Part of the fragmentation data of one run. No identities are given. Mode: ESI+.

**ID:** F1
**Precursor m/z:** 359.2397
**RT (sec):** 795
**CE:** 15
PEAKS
1) 146.087 [24]
2) 211.097 [26]
3) 255.153 [43]
4) 264.121 [36]
5) 273.269 [47]
6) 274.191 [25]
7) 303.904 [26]
8) 326.281 [27]
9) 333.152 [33]
10) 359.240 [999]

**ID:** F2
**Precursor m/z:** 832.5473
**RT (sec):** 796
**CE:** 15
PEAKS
1) 120.967 [862]
2) 206.021 [889]
3) 575.500 [169]
4) 649.504 [198]
5) 649.522 [701]
6) 650.521 [389]
7) 747.484 [449]
8) 747.504 [408]
9) 748.508 [467]
10) 832.553 [999]

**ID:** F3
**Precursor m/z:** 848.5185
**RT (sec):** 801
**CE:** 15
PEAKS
1) 136.941 [162]
2) 221.993 [391]
3) 571.469 [180]
4) 595.468 [205]
5) 665.488 [255]
6) 763.460 [669]
7) 763.479 [236]
8) 764.468 [486]
9) 835.842 [164]
10) 848.520 [999]

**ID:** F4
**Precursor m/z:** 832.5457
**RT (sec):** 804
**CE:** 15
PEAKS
1) 120.966 [459]
2) 184.074 [999]
3) 206.019 [291]
4) 575.502 [201]
5) 649.515 [619]
6) 650.519 [297]
7) 651.532 [720]
8) 747.491 [308]
9) 832.540 [315]
10) 832.555 [312]

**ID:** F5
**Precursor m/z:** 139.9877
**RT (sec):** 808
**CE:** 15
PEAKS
1) 58.068 [54]
2) 59.929 [72]
3) 77.941 [54]
4) 87.942 [71]
5) 98.960 [999]
6) 100.958 [375]
7) 115.056 [296]
8) 127.051 [54]
9) 128.061 [112]

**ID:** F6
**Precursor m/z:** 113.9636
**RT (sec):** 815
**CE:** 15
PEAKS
1) 60.023 [783]
2) 61.916 [842]
3) 62.032 [999]
4) 64.028 [666]
5) 65.009 [584]
6) 66.973 [568]
7) 66.985 [627]
8) 67.095 [588]
9) 89.120 [666]
10) 109.063 [548]

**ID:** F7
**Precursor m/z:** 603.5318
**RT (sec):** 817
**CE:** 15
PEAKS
1) 81.069 [106]
2) 93.069 [117]
3) 121.028 [131]
4) 121.104 [120]
5) 264.289 [94]
6) 376.038 [94]
7) 406.068 [89]
8) 441.788 [122]
9) 463.348 [99]
10) 603.534 [999]

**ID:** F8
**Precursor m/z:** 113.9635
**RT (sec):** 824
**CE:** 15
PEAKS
1) 52.031 [490]
2) 64.919 [482]
3) 64.934 [908]
4) 71.967 [472]
5) 80.986 [540]
6) 83.064 [999]
7) 84.988 [436]
8) 85.892 [781]
9) 88.906 [509]
10) 99.851 [418]

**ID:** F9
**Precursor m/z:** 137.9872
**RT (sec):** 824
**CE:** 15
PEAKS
1) 89.091 [862]
2) 96.960 [999]
3) 96.965 [450]
4) 96.975 [326]
5) 98.960 [463]

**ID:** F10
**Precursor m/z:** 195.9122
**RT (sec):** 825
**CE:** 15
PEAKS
1) 72.937 [999]
2) 76.935 [291]
3) 86.951 [346]
4) 102.874 [729]
5) 113.964 [944]
6) 115.027 [328]
7) 120.951 [326]
8) 136.933 [547]
9) 140.957 [510]
10) 183.102 [437]

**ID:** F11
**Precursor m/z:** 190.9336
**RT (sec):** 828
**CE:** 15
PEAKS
1) 107.049 [125]
2) 111.966 [75]
3) 125.880 [68]
4) 130.907 [48]
5) 135.043 [55]
6) 136.100 [38]
7) 165.004 [35]
8) 179.155 [999]

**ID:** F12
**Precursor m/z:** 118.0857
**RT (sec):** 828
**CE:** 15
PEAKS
1) 118.062 [848]
2) 118.089 [999]

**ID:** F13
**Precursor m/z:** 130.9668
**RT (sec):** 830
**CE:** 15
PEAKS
1) 51.089 [400]
2) 73.550 [400]
3) 95.802 [942]
4) 97.355 [999]
5) 97.953 [565]
6) 113.964 [568]

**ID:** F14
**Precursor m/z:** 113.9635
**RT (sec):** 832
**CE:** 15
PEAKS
1) 84.085 [999]
2) 89.015 [554]
3) 99.086 [486]
4) 106.079 [383]

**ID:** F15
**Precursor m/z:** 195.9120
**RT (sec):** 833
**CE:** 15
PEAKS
1) 72.937 [999]
2) 113.939 [218]
3) 113.963 [792]
4) 115.966 [264]
5) 117.937 [528]
6) 120.954 [253]
7) 121.842 [321]
8) 122.952 [253]
9) 124.896 [241]
10) 187.124 [218]

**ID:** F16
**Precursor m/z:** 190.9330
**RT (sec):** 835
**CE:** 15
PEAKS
1) 51.911 [724]
2) 70.939 [319]
3) 107.052 [637]
4) 111.075 [579]
5) 113.962 [666]
6) 126.838 [348]
7) 132.905 [999]
8) 153.911 [405]
9) 163.187 [391]
10) 178.152 [374]

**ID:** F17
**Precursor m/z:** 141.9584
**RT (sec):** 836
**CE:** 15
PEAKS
1) 54.918 [547]
2) 80.221 [999]

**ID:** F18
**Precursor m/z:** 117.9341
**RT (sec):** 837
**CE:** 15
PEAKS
1) 67.483 [482]
2) 90.261 [999]

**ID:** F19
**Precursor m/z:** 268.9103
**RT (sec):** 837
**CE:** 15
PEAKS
1) 148.919 [999]
2) 150.916 [687]
3) 162.985 [583]
4) 172.865 [687]
5) 180.863 [812]
6) 190.940 [687]
7) 193.872 [603]
8) 207.046 [603]
9) 208.898 [978]
10) 211.017 [666]

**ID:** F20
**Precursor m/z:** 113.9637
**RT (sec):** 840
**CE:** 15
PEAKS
1) 74.992 [799]
2) 86.895 [599]
3) 95.027 [759]
4) 97.894 [999]

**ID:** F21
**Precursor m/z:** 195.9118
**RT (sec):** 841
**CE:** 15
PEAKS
1) 96.961 [961]
2) 113.962 [999]
3) 117.933 [358]
4) 133.909 [335]
5) 138.966 [339]
6) 140.886 [320]
7) 141.059 [427]
8) 174.129 [754]
9) 174.856 [434]
10) 176.897 [434]

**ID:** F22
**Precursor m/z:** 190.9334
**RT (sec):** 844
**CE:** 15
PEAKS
1) 85.933 [571]
2) 88.043 [626]
3) 109.967 [775]
4) 116.931 [449]
5) 145.095 [795]
6) 146.041 [571]
7) 165.884 [999]
8) 165.978 [489]
9) 167.075 [632]
10) 185.859 [571]

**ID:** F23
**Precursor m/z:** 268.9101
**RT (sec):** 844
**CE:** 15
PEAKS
1) 109.104 [469]
2) 133.022 [515]
3) 145.970 [636]
4) 172.862 [651]
5) 199.874 [620]
6) 208.867 [939]
7) 209.998 [787]
8) 212.871 [711]
9) 226.880 [587]
10) 245.309 [999]

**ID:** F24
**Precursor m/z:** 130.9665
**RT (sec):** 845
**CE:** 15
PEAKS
1) 72.938 [619]
2) 83.938 [357]
3) 86.941 [999]
4) 89.940 [429]

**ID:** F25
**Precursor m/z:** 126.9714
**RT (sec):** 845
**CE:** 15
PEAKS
1) 72.938 [999]

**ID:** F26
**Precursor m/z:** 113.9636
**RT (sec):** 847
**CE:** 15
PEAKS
1) 58.148 [841]
2) 58.575 [973]
3) 59.233 [657]
4) 72.099 [999]
5) 75.774 [841]
6) 86.800 [815]
7) 92.762 [946]
8) 94.302 [703]
9) 100.514 [782]
10) 104.224 [657]

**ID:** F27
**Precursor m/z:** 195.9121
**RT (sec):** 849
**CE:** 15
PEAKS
1) 51.015 [999]
2) 71.930 [678]
3) 96.959 [508]
4) 114.072 [604]
5) 114.965 [410]
6) 118.921 [500]
7) 121.993 [518]
8) 138.964 [518]
9) 149.899 [518]
10) 152.080 [375]

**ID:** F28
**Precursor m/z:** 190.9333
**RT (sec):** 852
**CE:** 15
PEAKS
1) 57.945 [653]
2) 129.068 [519]
3) 132.847 [653]
4) 132.905 [826]
5) 134.132 [864]
6) 135.090 [557]
7) 150.915 [999]
8) 154.148 [556]
9) 169.924 [577]
10) 171.863 [922]

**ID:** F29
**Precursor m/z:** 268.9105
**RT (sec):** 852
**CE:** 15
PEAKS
1) 109.979 [493]
2) 131.083 [520]
3) 132.902 [547]
4) 155.861 [465]
5) 178.907 [452]
6) 196.914 [671]
7) 201.863 [438]
8) 213.170 [493]
9) 226.930 [999]
10) 228.893 [452]

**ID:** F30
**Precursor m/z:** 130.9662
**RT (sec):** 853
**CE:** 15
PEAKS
1) 86.943 [999]

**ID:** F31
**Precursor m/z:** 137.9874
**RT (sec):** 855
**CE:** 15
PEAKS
1) 66.895 [668]
2) 66.939 [458]
3) 82.954 [366]
4) 95.948 [421]
5) 96.959 [983]
6) 96.963 [999]
7) 99.915 [385]
8) 99.928 [495]
9) 103.872 [476]
10) 125.924 [531]

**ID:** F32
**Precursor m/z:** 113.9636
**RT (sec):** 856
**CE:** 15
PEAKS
1) 51.124 [734]
2) 55.579 [928]
3) 61.397 [633]
4) 76.504 [999]
5) 81.451 [467]

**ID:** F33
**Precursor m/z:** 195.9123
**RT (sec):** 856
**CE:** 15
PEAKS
1) 71.928 [377]
2) 72.938 [666]
3) 89.941 [377]
4) 95.951 [511]
5) 115.046 [333]
6) 120.954 [999]
7) 138.963 [333]
8) 156.958 [333]

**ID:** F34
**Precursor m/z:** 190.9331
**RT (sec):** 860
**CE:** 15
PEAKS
1) 99.894 [623]
2) 100.933 [350]
3) 124.131 [435]
4) 128.993 [294]
5) 132.904 [999]
6) 155.819 [353]
7) 159.014 [353]
8) 166.914 [423]
9) 172.181 [447]
10) 181.981 [552]

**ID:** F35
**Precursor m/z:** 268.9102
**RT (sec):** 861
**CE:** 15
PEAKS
1) 94.132 [194]
2) 133.913 [469]
3) 134.895 [265]
4) 147.916 [275]
5) 180.177 [194]
6) 202.829 [235]
7) 208.893 [285]
8) 210.882 [999]
9) 213.003 [275]
10) 265.924 [347]

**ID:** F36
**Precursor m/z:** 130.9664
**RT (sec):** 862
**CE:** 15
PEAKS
1) 50.598 [400]
2) 76.442 [999]
3) 84.043 [472]
4) 89.108 [524]

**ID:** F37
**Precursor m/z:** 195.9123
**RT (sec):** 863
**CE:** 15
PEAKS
1) 74.095 [599]
2) 124.142 [516]
3) 125.914 [466]
4) 138.962 [999]
5) 145.920 [616]
6) 146.164 [982]
7) 153.106 [466]
8) 169.078 [533]
9) 173.001 [549]
10) 187.050 [599]

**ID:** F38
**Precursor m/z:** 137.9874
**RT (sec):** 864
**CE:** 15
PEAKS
1) 87.094 [231]
2) 96.961 [999]
3) 98.962 [414]
4) 112.998 [171]

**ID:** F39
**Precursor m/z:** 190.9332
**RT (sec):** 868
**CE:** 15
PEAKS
1) 66.971 [300]
2) 73.885 [355]
3) 78.915 [699]
4) 81.053 [391]
5) 113.997 [999]
6) 120.998 [360]
7) 133.903 [280]
8) 135.047 [519]
9) 168.120 [859]

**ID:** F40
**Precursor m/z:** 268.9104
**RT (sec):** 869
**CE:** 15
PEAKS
1) 132.903 [769]
2) 140.872 [490]
3) 150.913 [543]
4) 161.007 [756]
5) 171.856 [438]
6) 182.112 [358]
7) 184.859 [398]
8) 198.927 [999]
9) 198.931 [342]
10) 204.174 [477]

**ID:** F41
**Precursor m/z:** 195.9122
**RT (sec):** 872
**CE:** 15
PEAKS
1) 59.902 [799]
2) 73.972 [888]
3) 100.935 [928]
4) 108.052 [843]
5) 111.004 [710]
6) 120.953 [955]
7) 137.917 [727]
8) 141.865 [999]
9) 141.997 [733]
10) 175.825 [888]

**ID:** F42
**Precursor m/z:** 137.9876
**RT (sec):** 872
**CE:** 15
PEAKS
1) 94.065 [370]
2) 96.962 [999]
3) 98.960 [446]
4) 98.964 [292]
5) 100.931 [437]
6) 114.971 [291]

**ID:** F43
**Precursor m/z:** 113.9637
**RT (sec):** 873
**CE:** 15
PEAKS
1) 108.015 [999]

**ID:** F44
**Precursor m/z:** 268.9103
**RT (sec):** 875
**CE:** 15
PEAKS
1) 87.961 [365]
2) 150.915 [365]
3) 179.068 [440]
4) 179.987 [398]
5) 192.874 [376]
6) 204.055 [559]
7) 210.882 [999]
8) 228.893 [430]
9) 240.216 [408]
10) 251.057 [398]

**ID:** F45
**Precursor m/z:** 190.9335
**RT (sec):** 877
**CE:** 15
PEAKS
1) 72.938 [300]
2) 107.046 [999]
3) 115.959 [400]
4) 132.903 [262]
5) 132.907 [551]
6) 135.042 [448]
7) 150.911 [316]

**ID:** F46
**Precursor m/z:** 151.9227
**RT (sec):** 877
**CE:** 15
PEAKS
1) 72.937 [575]
2) 81.098 [969]
3) 113.967 [999]

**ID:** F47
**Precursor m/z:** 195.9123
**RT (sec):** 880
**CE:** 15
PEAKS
1) 58.054 [590]
2) 61.964 [609]
3) 69.896 [701]
4) 70.885 [500]
5) 72.938 [795]
6) 122.110 [908]
7) 138.956 [818]
8) 140.858 [749]
9) 141.090 [999]
10) 187.816 [590]

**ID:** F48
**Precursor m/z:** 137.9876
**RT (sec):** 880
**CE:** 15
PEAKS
1) 55.935 [329]
2) 95.047 [438]
3) 96.961 [999]
4) 98.959 [350]

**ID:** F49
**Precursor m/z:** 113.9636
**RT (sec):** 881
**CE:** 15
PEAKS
1) 84.531 [999]

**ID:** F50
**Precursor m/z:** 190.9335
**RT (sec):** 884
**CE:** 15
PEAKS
1) 52.997 [123]
2) 93.938 [163]
3) 93.986 [172]
4) 127.864 [123]
5) 131.953 [131]
6) 132.906 [999]
7) 134.893 [254]
8) 184.803 [254]

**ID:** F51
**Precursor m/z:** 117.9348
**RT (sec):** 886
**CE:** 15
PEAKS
1) 118.086 [999]

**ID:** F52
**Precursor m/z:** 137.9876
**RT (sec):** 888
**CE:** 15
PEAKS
1) 72.321 [999]
2) 97.879 [360]
3) 100.933 [234]
4) 117.555 [373]

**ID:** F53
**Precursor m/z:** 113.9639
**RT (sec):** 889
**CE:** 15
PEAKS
1) 106.042 [999]

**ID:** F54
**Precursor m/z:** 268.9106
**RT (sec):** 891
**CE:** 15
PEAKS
1) 89.126 [557]
2) 138.058 [540]
3) 145.947 [590]
4) 151.096 [884]
5) 153.114 [606]
6) 153.173 [590]
7) 158.111 [606]
8) 210.881 [999]
9) 212.869 [573]
10) 251.197 [573]

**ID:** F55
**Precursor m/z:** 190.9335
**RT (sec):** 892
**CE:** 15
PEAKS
1) 63.940 [423]
2) 72.936 [187]
3) 108.084 [510]
4) 120.084 [174]
5) 132.903 [999]
6) 135.043 [547]
7) 174.852 [311]
8) 175.852 [522]

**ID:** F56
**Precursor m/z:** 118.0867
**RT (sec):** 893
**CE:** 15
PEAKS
1) 118.087 [999]

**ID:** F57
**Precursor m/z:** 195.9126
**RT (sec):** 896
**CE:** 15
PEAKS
1) 65.952 [327]
2) 117.932 [448]
3) 122.940 [999]
4) 128.052 [431]
5) 135.873 [362]
6) 138.938 [396]
7) 162.893 [517]
8) 175.021 [327]
9) 187.035 [344]
10) 190.190 [327]

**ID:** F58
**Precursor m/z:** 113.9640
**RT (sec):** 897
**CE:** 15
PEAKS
1) 69.413 [999]

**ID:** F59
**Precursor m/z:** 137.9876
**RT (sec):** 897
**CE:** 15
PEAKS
1) 96.068 [437]
2) 96.960 [999]
3) 124.506 [281]
4) 124.556 [468]

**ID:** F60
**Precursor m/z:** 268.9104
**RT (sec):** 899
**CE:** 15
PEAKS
1) 64.946 [999]
2) 120.960 [444]
3) 133.898 [366]
4) 141.970 [366]
5) 150.914 [544]
6) 154.901 [366]
7) 192.868 [943]
8) 196.913 [621]
9) 210.881 [477]
10) 212.971 [400]

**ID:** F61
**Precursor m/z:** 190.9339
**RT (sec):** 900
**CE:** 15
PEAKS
1) 74.954 [490]
2) 107.048 [928]
3) 132.904 [999]
4) 174.091 [434]

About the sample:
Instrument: Waters SYNAPT G2-S
